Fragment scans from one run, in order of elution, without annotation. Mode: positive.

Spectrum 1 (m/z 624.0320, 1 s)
m/z 622.0289/100 540.0048/12 477.9880/5 558.0156/4 393.9683/3 475.9901/3 624.0289/3.

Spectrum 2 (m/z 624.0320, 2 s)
m/z 622.0286/100 540.0037/12 477.9880/5 558.0143/4 624.0320/3 475.9915/3 393.9688/3 455.9854/2 413.9741/2 541.0058/2.

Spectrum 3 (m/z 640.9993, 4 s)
m/z 602.0167/100 603.0327/47 517.9793/23 310.9837/22 167.9490/20 591.8077/20 631.5442/20 294.7753/19 637.9811/18 150.9805/18 542.0164/18 640.9984/18 424.8046/18 476.0141/18.

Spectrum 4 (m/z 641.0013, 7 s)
m/z 602.0201/100 583.0239/38 347.2561/33 572.3711/28 97.1218/25 603.0164/25 441.0155/24 420.8227/23 286.9955/22 581.9935/22 426.8045/22 372.8525/21 453.9102/21 412.9557/21.

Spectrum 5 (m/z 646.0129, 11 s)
m/z 644.0087/100 494.8066/14 603.0397/14 601.9991/13 540.0073/12 514.2291/11 530.8384/11 622.0274/11 558.9380/11 643.9438/11 434.8806/11 518.7748/11 465.9205/10 302.9430/10.

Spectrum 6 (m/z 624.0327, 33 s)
m/z 622.0284/100 540.0052/12 477.9872/5 558.0149/4 475.9922/3 393.9688/3 455.9851/3 624.0322/2.

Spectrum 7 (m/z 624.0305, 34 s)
m/z 622.0279/100 540.0042/11 477.9874/5 558.0147/5 455.9872/3 393.9681/2 475.9917/2 624.0278/2.

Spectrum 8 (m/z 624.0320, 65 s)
m/z 622.0280/100 540.0042/12 477.9879/5 558.0154/4 475.9914/3 624.0319/3 393.9710/2.

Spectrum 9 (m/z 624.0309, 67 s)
m/z 622.0282/100 540.0049/11 477.9891/5 558.0132/4 475.9916/3 393.9689/3 624.0306/3 455.9858/2 413.9743/2.

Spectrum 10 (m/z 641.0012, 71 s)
m/z 602.0208/100 603.0235/41 582.0084/36 619.9635/25 518.0129/24 311.9495/22 622.0420/21 539.9999/21 383.0864/19 415.9742/19 354.0200/17 483.8576/17 270.9187/16 248.9440/15.

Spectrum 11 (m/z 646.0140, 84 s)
m/z 644.0012/100 547.8049/12 446.3688/10 506.4644/10 322.1410/10 332.9064/9 602.0381/9 475.9011/9 505.9495/9 244.1255/8 410.9359/8 434.9386/8 520.9937/8 540.1876/8.

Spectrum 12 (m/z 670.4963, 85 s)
m/z 622.0236/100 623.0225/20 602.0111/18 477.9940/17 539.9998/14 415.9945/13 478.9782/12 392.8196/12 535.2725/11 499.8128/10 364.8830/10 456.6534/10 541.7336/10 337.2014/10.

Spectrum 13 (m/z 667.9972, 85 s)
m/z 622.0270/100 623.0338/23 540.0037/11 393.9702/8 558.0208/7 602.0064/6 436.4300/6 540.9788/6 415.9742/6 621.9246/6 477.9802/5 541.0146/5 647.2906/5 270.9810/5.

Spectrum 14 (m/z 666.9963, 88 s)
m/z 622.0259/100 623.0309/16 540.0024/13 624.0507/10 349.9614/8 475.9814/7 558.0223/7 581.3528/6 533.8600/6 622.1476/5 420.0759/5 420.6513/5 482.4404/5 377.1924/4.

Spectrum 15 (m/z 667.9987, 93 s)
m/z 622.0259/100 540.0127/17 623.0267/17 540.0067/12 558.0308/7 624.0131/6 413.9552/5 400.3659/5 490.5172/5 305.0041/5 573.7194/5 477.9812/5 602.0146/5 351.9562/5.

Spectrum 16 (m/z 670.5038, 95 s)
m/z 622.0258/100 623.0221/47 519.9995/27 477.9769/21 539.9902/20 541.0087/17 413.9756/14 416.1448/14 455.8289/14 601.9987/14 615.6705/14 455.9819/13 250.9295/12 504.9921/12.

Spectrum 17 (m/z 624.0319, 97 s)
m/z 622.0284/100 540.0051/12 477.9878/4 558.0135/4 393.9705/3 475.9910/3 455.9871/3 541.0092/2.

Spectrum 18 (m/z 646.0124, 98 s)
m/z 644.0090/100 622.0233/24 602.0317/13 152.0636/13 586.2676/12 539.4064/11 129.0986/10 413.2552/10 540.1323/10 231.1188/9 491.1303/9 527.5240/9 274.1386/9 382.1095/9.

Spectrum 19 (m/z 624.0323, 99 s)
m/z 622.0284/100 540.0048/11 558.0145/5 477.9875/4 393.9675/3 624.0321/3 475.9919/3 455.9850/2 413.9761/2 415.9701/2.

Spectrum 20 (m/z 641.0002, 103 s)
m/z 602.0216/100 603.0228/25 582.0031/20 393.9801/15 517.9834/15 637.9833/14 619.9602/12 527.8119/11 430.8837/11 338.9178/11 455.9756/11 569.5987/11 412.4180/10 311.9461/10.

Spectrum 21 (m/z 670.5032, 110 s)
m/z 622.0293/100 623.0345/30 539.9977/15 543.7045/13 289.0154/11 477.9811/11 649.0138/11 102.0229/11 488.7823/11 473.4515/10 126.9839/10 592.5150/10 455.7356/10 622.2859/10.

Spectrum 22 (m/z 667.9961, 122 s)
m/z 622.0249/100 623.0325/19 540.0114/14 622.1311/6 475.9926/6 477.9859/6 277.9776/5 455.9758/5 572.9568/5 373.9563/4 519.9903/4 359.0066/4 464.8857/4 540.9983/4.

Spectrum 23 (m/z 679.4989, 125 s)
m/z 622.0252/100 602.0043/18 540.0231/12 412.0626/10 498.4126/10 466.1571/10 401.2588/9 394.0398/9 503.5398/9 164.0439/9 511.1696/9 335.0708/9 348.8083/9 448.8278/9.

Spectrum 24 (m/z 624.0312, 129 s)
m/z 622.0280/100 540.0043/11 477.9868/5 558.0156/4 393.9691/3 624.0322/2 475.9923/2 455.9856/2.

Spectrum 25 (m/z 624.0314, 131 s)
m/z 622.0281/100 540.0050/12 477.9873/6 558.0151/4 475.9901/4 393.9689/3 455.9850/3 624.0315/2 413.9745/2 541.0052/2.

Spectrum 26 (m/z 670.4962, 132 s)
m/z 622.0270/100 623.0309/32 539.9922/20 554.8943/18 473.3908/17 487.5554/15 602.0328/15 663.9441/14 415.9612/13 468.9197/13 447.1346/13 423.9928/12 625.0044/12 102.0571/12.

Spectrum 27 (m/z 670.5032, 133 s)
m/z 622.0273/100 477.9790/18 624.0236/15 623.0278/15 539.9998/14 178.0790/11 600.0283/10 381.8140/9 155.0822/9 194.1360/9 468.2477/9 471.4746/9 475.9579/9 229.0329/9.

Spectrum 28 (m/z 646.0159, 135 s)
m/z 644.0029/100 601.9996/13 646.0250/12 479.4902/10 548.1455/10 403.3745/10 496.0074/10 570.8394/10 396.9886/10 375.0581/10 493.7450/9 495.3472/9 480.4451/9 330.0731/9.

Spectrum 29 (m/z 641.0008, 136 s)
m/z 602.0215/100 582.0129/56 603.0298/41 637.9578/32 617.9545/26 638.0009/25 391.9864/23 521.9964/23 340.6973/23 475.9928/22 482.5676/22 371.9657/22 631.0028/20 250.9801/20.

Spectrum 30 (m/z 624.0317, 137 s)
m/z 622.0285/100 540.0052/11 477.9872/5 558.0158/4 475.9923/3 393.9694/3 413.9745/2.

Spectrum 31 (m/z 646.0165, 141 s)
m/z 644.0104/100 643.8120/20 266.9859/16 406.8233/16 367.8889/15 493.7183/15 559.8890/15 395.1901/14 427.9938/14 320.1973/13 635.2960/13 540.0214/12 291.1203/12 225.0982/12.

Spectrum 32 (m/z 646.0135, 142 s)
m/z 644.0112/100 312.0446/11 504.7328/11 480.8419/10 431.7157/10 385.9707/10 403.9978/10 483.2321/10 396.7545/9 584.6110/9 413.9999/9 646.0078/9 257.1659/9 469.2301/9.

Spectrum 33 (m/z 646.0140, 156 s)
m/z 644.0112/100 571.1344/13 443.3177/11 507.7289/11 197.1387/11 350.2335/10 475.9972/10 479.4206/10 432.7835/10 141.0686/10 540.2159/10 129.0625/10 252.0912/10 112.0512/9.

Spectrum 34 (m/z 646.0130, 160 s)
m/z 644.0106/100 644.0773/14 469.7778/12 276.8871/11 423.1573/11 398.7828/10 504.6926/10 340.0876/10 169.0962/10 191.0939/9 472.9753/9 229.1202/9 422.9445/9 644.2850/9.

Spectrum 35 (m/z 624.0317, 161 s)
m/z 622.0285/100 540.0052/11 477.9888/4 558.0160/4 455.9877/3 393.9691/2 475.9925/2.

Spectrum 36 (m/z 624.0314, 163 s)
m/z 622.0286/100 540.0049/13 477.9883/5 558.0138/4 624.0309/3 393.9691/3 455.9843/3 475.9919/3 413.9745/2.

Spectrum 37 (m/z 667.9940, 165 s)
m/z 622.0269/100 623.0264/14 540.0170/13 619.7166/8 513.0385/8 510.3957/7 516.7596/7 289.9341/7 418.0471/7 335.9784/7 533.4785/6 146.0979/6 512.2274/6 619.2361/6.

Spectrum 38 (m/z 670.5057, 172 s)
m/z 622.0237/100 623.0186/25 240.1430/15 569.0431/14 285.1274/14 485.2027/13 241.0969/13 188.1129/13 165.0650/12 361.1405/12 454.7503/12 398.0240/12 423.1081/12 426.6772/12.

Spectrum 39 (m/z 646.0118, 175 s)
m/z 644.0066/100 378.2135/13 392.3900/12 257.1436/12 152.0634/12 540.8264/11 429.2381/11 543.0734/11 329.1768/10 623.7413/10 55.9138/10 309.3469/10 319.0622/10 425.8349/10.

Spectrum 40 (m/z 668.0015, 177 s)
m/z 622.0269/100 623.0293/20 413.9766/13 539.9990/9 610.9881/8 619.9597/8 286.0994/7 622.5389/7 395.9619/7 136.0812/7 512.4120/7 629.1158/7 390.9090/7 397.2104/7.

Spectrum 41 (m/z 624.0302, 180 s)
m/z 622.0282/100 540.0046/12 477.9874/4 558.0134/3 475.9924/3 393.9703/3 624.0318/2 413.9742/2.

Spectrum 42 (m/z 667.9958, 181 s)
m/z 622.0184/100 623.0240/29 602.0109/10 540.0021/8 361.1785/8 389.2819/8 477.9922/8 463.6811/7 129.0647/7 487.7974/7 499.5998/7 547.0231/7 396.2078/7 433.0650/7.

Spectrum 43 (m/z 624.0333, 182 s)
m/z 622.0280/100 540.0046/12 477.9886/5 558.0146/5 475.9934/3 393.9691/3 455.9865/3 331.9531/2 624.0320/2.

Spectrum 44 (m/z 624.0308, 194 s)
m/z 622.0281/100 540.0043/11 477.9869/5 558.0153/3 393.9686/2 475.9925/2 455.9832/2.

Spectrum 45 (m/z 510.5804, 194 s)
m/z 136.0742/100 175.1177/75 110.0696/64 488.2779/63 304.1637/37 417.2370/32 365.1945/31 266.1209/31 173.0912/28 209.1255/28 157.1367/24 436.2413/24 248.1163/23 159.0922/23.

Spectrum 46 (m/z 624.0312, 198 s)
m/z 622.0286/100 540.0053/12 477.9879/5 558.0152/5 393.9692/3 455.9864/3 475.9933/3 624.0324/2.

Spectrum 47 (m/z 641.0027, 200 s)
m/z 602.0225/100 622.0227/51 582.0131/32 579.9578/30 129.1099/29 569.1005/28 636.5912/28 530.2018/25 290.9813/25 141.0615/24 376.8371/23 578.3150/23 152.0512/23 230.8921/23.

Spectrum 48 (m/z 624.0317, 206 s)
m/z 622.0286/100 540.0046/12 477.9896/5 558.0142/4 393.9692/3 475.9930/2 455.9863/2 415.9696/2.

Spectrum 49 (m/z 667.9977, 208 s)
m/z 622.0276/100 623.0192/13 539.9974/11 540.0179/9 630.6395/9 385.1813/9 434.0843/9 441.1787/9 503.4192/8 606.3091/8 659.9656/8 518.7659/8 278.0707/7 346.1372/7.

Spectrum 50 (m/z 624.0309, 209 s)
m/z 622.0282/100 540.0052/12 558.0152/4 477.9876/4 475.9912/3 393.9683/3 624.0325/2 455.9862/2 415.9685/2.

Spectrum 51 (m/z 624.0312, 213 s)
m/z 622.0284/100 540.0051/12 477.9887/5 558.0153/4 393.9697/3 475.9931/3 455.9855/3 624.0309/2 331.9534/2.

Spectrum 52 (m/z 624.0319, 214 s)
m/z 622.0286/100 540.0049/11 477.9879/4 558.0134/3 393.9699/3 475.9917/3 455.9870/2 624.0328/2 413.9771/2.

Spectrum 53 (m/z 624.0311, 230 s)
m/z 622.0280/100 540.0048/11 477.9886/4 558.0153/3 475.9933/3 393.9698/3 455.9852/2 624.0308/2.

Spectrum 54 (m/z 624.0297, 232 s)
m/z 622.0287/100 540.0057/11 477.9878/5 558.0148/5 475.9915/3 393.9699/3 455.9858/3 624.0334/3.

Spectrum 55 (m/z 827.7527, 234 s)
m/z 129.1018/100 226.1186/25 240.1351/20 183.1488/19 213.0868/19 344.1225/18 325.1831/17 244.1283/16 187.0692/16 130.1018/14 258.1090/14 211.1408/14 442.2290/13 130.0508/13.

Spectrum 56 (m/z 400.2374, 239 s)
m/z 120.0793/100 157.0952/70 143.1173/67 117.9578/58 247.9293/49 255.1473/44 115.9614/40 272.1702/37 116.9698/36 229.9196/34 171.1136/33 158.0941/31 296.1656/30 167.0812/30.

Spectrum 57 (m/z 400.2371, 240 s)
m/z 115.9596/100 120.0802/73 143.1163/57 309.9536/42 201.1215/39 117.9591/35 173.1270/35 204.9750/35 119.9519/33 392.7293/32 393.9643/32 285.9576/31 267.9384/29 200.9715/28.

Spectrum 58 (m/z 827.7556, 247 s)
m/z 129.1016/100 226.1202/32 258.1114/21 644.0103/19 571.2826/19 781.9247/19 211.1384/18 217.0795/18 244.1293/18 622.0060/17 544.2037/15 618.8059/15 456.2178/14 344.1184/14.

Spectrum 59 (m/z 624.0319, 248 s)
m/z 622.0282/100 540.0043/14 477.9887/4 558.0140/4 475.9919/3 393.9695/3 415.9701/2 624.0315/2 455.9854/2.

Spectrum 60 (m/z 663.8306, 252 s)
m/z 622.0267/100 203.1222/40 229.1480/33 602.0153/22 156.0728/21 625.6669/18 640.9997/16 540.0009/16 572.2385/16 599.0589/15 623.0324/14 661.6134/14 477.2138/14 346.1559/14.

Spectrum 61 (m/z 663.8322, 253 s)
m/z 622.0291/100 229.1555/55 602.0187/47 558.0186/23 203.1196/19 212.1344/16 539.9967/14 374.9080/13 533.8008/13 619.9997/13 231.1221/13 290.9338/12 337.1763/12 622.8673/12.

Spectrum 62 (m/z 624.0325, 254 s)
m/z 622.0283/100 540.0041/11 477.9894/5 558.0149/4 455.9886/3 393.9703/3 475.9932/3 624.0329/3 413.9751/2.

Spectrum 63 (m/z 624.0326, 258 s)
m/z 622.0284/100 540.0054/12 477.9897/5 558.0129/5 475.9930/4 624.0300/3 393.9697/3 415.9692/3 455.9864/3.

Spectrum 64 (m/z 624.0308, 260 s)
m/z 622.0283/100 540.0048/11 477.9880/5 558.0150/3 475.9932/3 624.0308/3 393.9675/2 455.9862/2.

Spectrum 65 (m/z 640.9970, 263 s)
m/z 602.0203/100 603.0175/24 622.0189/19 542.0017/19 459.2647/15 290.9337/14 484.6815/14 280.1722/13 376.1806/12 430.1459/12 396.1801/12 614.2495/12 425.2439/12 227.0981/11.

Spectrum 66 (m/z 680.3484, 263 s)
m/z 622.0273/100 183.1465/29 173.1264/24 580.2954/22 292.1312/20 156.0729/14 211.1432/14 221.0912/13 212.1111/13 576.3065/12 158.1008/12 559.9270/12 225.1162/12 240.1343/12.

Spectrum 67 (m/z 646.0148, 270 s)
m/z 644.0131/100 644.1049/19 153.1010/19 547.3027/19 391.1062/16 471.2762/14 391.6535/14 129.1056/14 466.1660/14 595.7220/14 541.6140/14 550.7489/13 255.1403/13 355.6551/13.

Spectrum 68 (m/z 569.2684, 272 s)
m/z 237.1214/100 110.0705/70 136.0757/56 120.0796/40 235.1183/38 238.1258/31 265.1182/31 183.1122/27 192.1028/27 382.1507/25 159.0757/23 176.1056/23 195.0881/21 282.1211/21.

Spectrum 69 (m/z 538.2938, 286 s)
m/z 538.2904/100 251.1231/35 155.0947/19 188.9732/19 338.1454/17 286.8543/16 293.0832/16 330.9597/16 397.1751/16 296.8671/15 308.1966/15 349.2068/15 358.2006/15 358.1600/15.

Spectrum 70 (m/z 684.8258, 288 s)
m/z 622.0276/100 129.1025/25 301.1454/24 539.9983/22 623.0219/21 157.1363/20 127.0872/19 213.0907/19 635.5623/19 589.9601/17 670.9269/16 610.2558/16 665.3196/16 639.3511/16.

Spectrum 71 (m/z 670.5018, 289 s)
m/z 622.0249/100 337.1414/22 602.0121/21 429.2343/20 112.9873/19 347.0192/19 377.2159/19 213.0895/18 179.1031/18 169.0963/17 396.7468/17 430.5175/17 498.6527/17 463.8741/17.

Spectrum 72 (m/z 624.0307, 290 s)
m/z 622.0283/100 540.0049/11 477.9892/5 558.0142/5 475.9916/3 393.9699/3 624.0321/3 455.9860/3 415.9708/2.

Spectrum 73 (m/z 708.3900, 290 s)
m/z 233.1642/100 120.0763/46 129.1005/42 216.1342/40 261.1600/32 262.1602/30 611.3343/21 602.0115/20 313.1885/19 231.0930/19 243.1400/18 401.2274/16 481.2788/16 595.3285/15.

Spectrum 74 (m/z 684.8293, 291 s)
m/z 622.0308/100 623.0357/25 602.0164/18 334.1571/17 110.0704/16 185.1239/15 120.0803/14 338.1491/14 456.2161/13 540.9888/12 560.2615/12 579.9243/12 476.2578/12 429.2632/11.

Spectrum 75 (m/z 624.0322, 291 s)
m/z 622.0288/100 540.0054/11 477.9871/5 558.0129/4 393.9691/3 475.9948/2 624.0327/2 413.9774/2.

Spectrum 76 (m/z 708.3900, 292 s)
m/z 233.1638/100 129.0998/40 261.1606/31 611.3389/28 216.1337/24 102.0531/23 240.1276/21 197.1611/20 104.0493/19 197.1298/19 353.2218/19 120.0822/18 332.1880/18 456.2416/16.

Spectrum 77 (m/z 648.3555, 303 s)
m/z 648.3600/100 159.0732/19 566.7100/19 186.1304/16 201.1210/16 120.0792/16 317.0322/15 159.0958/15 466.1314/15 130.0569/15 463.8654/14 355.1971/14 261.1710/14 414.2254/14.

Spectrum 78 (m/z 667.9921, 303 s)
m/z 622.0245/100 624.0150/21 623.0266/17 539.9925/16 447.8800/15 551.2251/14 173.1288/14 355.2084/12 523.8281/12 187.0792/12 501.0878/12 392.1143/12 170.1149/11 169.0992/11.

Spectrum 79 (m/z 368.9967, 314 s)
m/z 120.9756/100 311.9395/100 269.9371/96 247.9302/94 271.9388/83 279.8617/83 321.2013/79 193.0220/76 289.9842/76 186.0110/75 288.9277/75 167.9930/73 245.9359/72 297.9785/72.

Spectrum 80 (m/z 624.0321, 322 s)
m/z 622.0289/100 540.0056/13 558.0172/4 477.9875/4 475.9926/3 624.0332/3 455.9861/2 393.9694/2.

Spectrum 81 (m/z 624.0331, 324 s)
m/z 622.0285/100 540.0059/13 558.0151/5 477.9874/5 393.9710/3 475.9920/3 624.0319/3 415.9724/2 455.9873/2 541.0067/2.

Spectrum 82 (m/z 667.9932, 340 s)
m/z 622.0222/100 159.0970/14 110.0695/13 213.0936/13 133.0880/13 120.0784/12 563.6210/11 240.1063/11 266.1641/11 129.1017/11 274.1603/11 299.1727/10 621.6364/10 217.0866/9.

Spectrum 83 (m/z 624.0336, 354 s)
m/z 622.0283/100 540.0043/12 477.9886/5 558.0155/4 624.0311/3 455.9859/3 393.9702/3 475.9936/3 413.9767/2.

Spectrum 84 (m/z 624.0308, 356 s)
m/z 622.0287/100 540.0048/12 477.9864/4 558.0172/4 624.0319/3 475.9909/3 393.9713/3 455.9875/3 415.9713/2.

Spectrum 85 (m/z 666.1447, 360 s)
m/z 622.0240/100 124.0790/36 133.0882/21 623.0289/20 146.0902/17 155.1010/14 102.0658/13 540.0090/13 144.0784/12 127.0469/11 117.0858/11 177.1102/10 210.1148/10 166.0861/9.

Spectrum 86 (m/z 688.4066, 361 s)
m/z 133.0857/100 177.1118/84 102.0660/65 146.0919/51 540.0098/43 155.0977/40 188.1033/39 129.1003/38 124.0796/34 144.0768/32 137.0486/31 175.1032/27 171.1120/26 210.1161/25.

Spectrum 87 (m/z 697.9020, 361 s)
m/z 133.0866/100 177.1115/72 146.0943/48 102.0685/45 124.0804/38 144.0750/36 155.0966/29 166.0872/26 175.0961/24 639.3620/20 152.0596/18 276.1481/18 210.1137/17 157.0841/16.

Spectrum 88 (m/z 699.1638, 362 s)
m/z 133.0835/100 124.0788/41 177.1156/30 155.0992/23 221.1372/18 113.0573/16 196.0871/16 129.1062/16 159.1060/16 120.0792/16 188.1009/15 589.0378/15 125.0894/14 175.0940/14.

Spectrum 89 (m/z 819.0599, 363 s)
m/z 318.1635/100 110.0705/30 199.1075/24 171.1110/21 282.1444/21 337.1968/20 365.1930/19 300.1551/19 243.1360/19 120.0777/18 319.1700/18 521.7310/16 320.1682/14 157.0951/13.

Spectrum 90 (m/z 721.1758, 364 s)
m/z 133.0857/100 177.1101/52 166.0851/43 144.0760/38 146.0945/32 124.0784/31 102.0658/30 155.0963/19 188.1039/18 136.0741/18 120.0809/17 221.1369/16 134.0870/16 687.2484/16.

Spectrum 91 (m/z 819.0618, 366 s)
m/z 318.1639/100 199.1049/34 365.1927/30 436.2279/28 120.0809/25 282.1475/24 437.2369/21 171.1107/21 319.1629/21 129.1012/20 300.1591/19 266.1258/16 233.0688/16 185.0902/14.

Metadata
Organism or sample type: Homo sapiens
Mass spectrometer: maXis
Sample: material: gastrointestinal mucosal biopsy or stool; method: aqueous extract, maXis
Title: Human dataset
Keywords: Human, Gastrointestinal tract
